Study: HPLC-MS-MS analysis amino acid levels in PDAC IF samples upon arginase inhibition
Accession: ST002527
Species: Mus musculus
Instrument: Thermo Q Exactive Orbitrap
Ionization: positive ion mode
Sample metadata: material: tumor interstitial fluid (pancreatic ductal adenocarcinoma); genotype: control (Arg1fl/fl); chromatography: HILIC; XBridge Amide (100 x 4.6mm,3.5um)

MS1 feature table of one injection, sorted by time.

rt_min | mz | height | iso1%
9.32 | 136.9591 | 1.9e5 | -
9.32 | 402.9182 | 1.8e5 | -
9.32 | 260.9337 | 1.7e5 | -
9.32 | 225.0255 | 1.7e5 | -
9.32 | 262.8974 | 1.6e5 | -
9.32 | 326.9047 | 1.5e5 | -
9.32 | 135.9771 | 1.3e5 | -
9.32 | 290.9637 | 1.2e5 | -
9.32 | 216.0144 | 1.2e5 | -
9.32 | 482.9048 | 9.9e4 | -
9.32 | 80.9531 | 9.0e4 | -
9.32 | 182.9856 | 8.1e4 | -
9.32 | 194.9664 | 7.8e4 | -
9.34 | 276.9012 | 5.6e5 | -
9.34 | 406.9096 | 5.5e5 | -
9.34 | 232.9796 | 4.5e5 | -
9.34 | 368.9330 | 4.4e5 | -
9.34 | 330.9563 | 3.5e5 | -
9.34 | 84.9112 | 3.4e5 | -
9.34 | 146.9254 | 2.5e5 | -
9.34 | 149.9927 | 2.4e5 | -
9.34 | 304.9418 | 2.3e5 | -
9.34 | 456.8815 | 1.7e5 | -
9.34 | 412.9592 | 1.7e5 | -
9.34 | 299.0844 | 1.3e5 | -
9.34 | 442.9046 | 1.3e5 | -
9.34 | 178.0239 | 1.1e5 | -
9.34 | 484.9222 | 1.1e5 | -
9.34 | 75.2352 | 1.1e5 | -
9.34 | 164.9205 | 1.1e5 | -
9.34 | 206.9253 | 9.0e4 | -
9.36 | 188.9533 | 5.7e5 | -
9.36 | 284.9587 | 5.6e5 | -
9.36 | 488.9133 | 2.7e5 | -
9.36 | 286.9519 | 2.4e5 | -
9.36 | 358.9040 | 2.2e5 | -
9.36 | 178.9247 | 1.9e5 | -
9.36 | 440.9071 | 1.8e5 | -
9.36 | 192.0396 | 1.3e5 | -
9.36 | 152.9746 | 1.3e5 | -
9.36 | 163.9907 | 1.3e5 | -
9.36 | 225.0832 | 1.0e5 | -
9.39 | 314.9823 | 6.7e5 | -
9.39 | 262.9249 | 4.0e5 | -
9.39 | 106.9504 | 3.8e5 | -
9.39 | 62.9819 | 3.8e5 | -
9.39 | 450.9359 | 3.0e5 | -
9.39 | 396.9852 | 2.9e5 | -
9.39 | 71.2418 | 2.1e5 | -
9.39 | 478.9886 | 1.9e5 | -
9.39 | 120.9604 | 1.7e5 | -
9.39 | 243.9954 | 1.6e5 | -
9.39 | 216.9843 | 8.6e4 | -
9.41 | 434.9617 | 5.8e5 | -
9.41 | 342.9300 | 4.0e5 | -
9.41 | 472.9390 | 3.9e5 | -
9.41 | 424.9332 | 3.2e5 | -
9.41 | 187.0694 | 1.4e5 | -
9.41 | 148.0843 | 1.3e5 | -
9.41 | 209.0516 | 1.2e5 | -
9.41 | 91.7423 | 9.8e4 | -
9.41 | 63.9982 | 7.5e4 | -
9.41 | 123.9676 | 7.2e4 | -
9.43 | 265.1116 | 2.8e5 | -
9.43 | 186.9673 | 2.5e5 | -
9.43 | 120.9714 | 2.0e5 | -
9.43 | 344.9274 | 1.9e5 | -
9.43 | 310.9306 | 1.7e5 | -
9.43 | 105.0380 | 1.6e5 | -
9.43 | 426.9308 | 1.1e5 | -
9.43 | 62.4860 | 7.5e4 | -
9.46 | 202.9802 | 4.0e5 | -
9.46 | 366.9933 | 2.6e5 | -
9.46 | 120.0031 | 2.2e5 | -
9.46 | 132.0031 | 2.0e5 | -
9.46 | 86.9086 | 1.5e5 | -
9.48 | 134.0186 | 6.5e5 | -
9.48 | 104.9863 | 5.1e5 | -
9.48 | 62.9819 | 4.4e5 | -
9.48 | 105.0384 | 2.7e5 | -
9.48 | 268.9657 | 2.4e5 | -
9.48 | 206.0396 | 2.2e5 | -
9.48 | 176.0293 | 2.1e5 | -
9.48 | 136.0061 | 1.9e5 | -
9.48 | 121.9743 | 1.8e5 | -
9.48 | 285.0549 | 1.7e5 | -
9.48 | 284.0093 | 1.5e5 | -
9.48 | 105.0469 | 1.3e5 | -
9.48 | 138.0259 | 1.1e5 | -
9.51 | 269.0176 | 7.1e5 | -
9.51 | 67.2484 | 4.8e5 | -
9.51 | 146.0124 | 3.9e5 | -
9.51 | 65.0129 | 3.0e5 | -
9.51 | 351.0297 | 2.9e5 | -
9.51 | 104.9778 | 2.2e5 | -
9.51 | 148.0229 | 1.9e5 | -
9.51 | 104.9626 | 1.7e5 | -
9.51 | 242.0369 | 9.1e4 | -
9.55 | 164.0292 | 1.7e5 | -
9.57 | 381.0115 | 5.8e5 | -
